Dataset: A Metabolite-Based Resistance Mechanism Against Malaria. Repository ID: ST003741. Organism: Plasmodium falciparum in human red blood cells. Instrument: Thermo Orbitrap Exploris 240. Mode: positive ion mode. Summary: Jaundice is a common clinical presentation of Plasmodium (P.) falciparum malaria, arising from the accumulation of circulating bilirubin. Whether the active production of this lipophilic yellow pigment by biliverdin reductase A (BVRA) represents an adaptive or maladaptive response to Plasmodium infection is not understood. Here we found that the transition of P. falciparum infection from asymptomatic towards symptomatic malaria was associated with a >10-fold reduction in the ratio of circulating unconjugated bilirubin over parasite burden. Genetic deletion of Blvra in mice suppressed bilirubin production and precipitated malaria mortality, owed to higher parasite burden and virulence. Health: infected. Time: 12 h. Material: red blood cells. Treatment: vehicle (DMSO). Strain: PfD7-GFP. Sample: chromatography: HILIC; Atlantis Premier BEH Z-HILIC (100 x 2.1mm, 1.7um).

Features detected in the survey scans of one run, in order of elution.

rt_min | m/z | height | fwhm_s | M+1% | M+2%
16.43 | 802.5232 | 1.2e5 | 8 | - | -
16.43 | 755.1484 | 9.5e4 | 6 | - | -
16.44 | 759.6017 | 3.9e5 | 23 | - | -
16.44 | 757.7027 | 3.1e5 | 16 | - | -
16.44 | 838.2763 | 3.0e5 | 9 | - | -
16.44 | 839.1093 | 2.8e5 | 12 | 108 | -
16.44 | 756.5513 | 2.5e5 | 22 | - | -
16.44 | 794.5777 | 2.5e5 | 8 | - | -
16.44 | 795.0509 | 1.9e5 | 11 | - | -
16.44 | 846.9966 | 1.7e5 | 10 | - | -
16.44 | 688.5480 | 1.6e5 | 5 | - | -
16.44 | 887.1163 | 1.3e5 | 9 | - | -
16.46 | 797.5808 | 3.7e5 | 14 | - | -
16.46 | 850.3910 | 2.5e5 | 38 | - | -
16.46 | 799.8917 | 2.3e5 | 25 | - | -
16.46 | 857.8695 | 2.1e5 | 10 | - | -
16.46 | 894.3471 | 1.9e5 | 13 | - | -
16.46 | 845.2224 | 1.5e5 | 8 | - | -
16.46 | 848.9951 | 1.2e5 | 11 | - | -
16.46 | 837.0517 | 1.1e5 | 5 | - | -
16.48 | 840.6104 | 5.4e5 | 7 | - | -
16.48 | 805.7409 | 2.9e5 | 15 | - | -
16.48 | 799.8402 | 2.2e5 | 11 | - | -
16.48 | 839.7209 | 1.8e5 | 21 | - | -
16.48 | 88.5621 | 1.8e5 | 72 | - | -
16.48 | 896.4679 | 1.3e5 | 18 | - | -
16.48 | 890.1750 | 1.0e5 | 7 | - | -
16.49 | 842.2220 | 3.5e5 | 20 | - | -
16.49 | 757.0013 | 3.4e5 | 11 | - | -
16.49 | 850.1677 | 2.5e5 | 31 | - | -
16.49 | 845.8291 | 2.5e5 | 12 | - | -
16.49 | 758.7507 | 2.3e5 | 16 | - | -
16.49 | 888.5268 | 1.4e5 | 6 | - | -
16.49 | 896.3455 | 1.3e5 | 9 | - | -
16.49 | 98.9744 | 1.1e5 | 12 | - | -
16.49 | 886.4061 | 1.1e5 | 12 | - | -
16.51 | 840.1653 | 2.8e5 | 37 | - | -
16.51 | 797.7364 | 2.6e5 | 10 | - | -
16.51 | 798.8414 | 2.5e5 | 11 | - | -
16.51 | 800.1555 | 2.4e5 | 15 | - | -
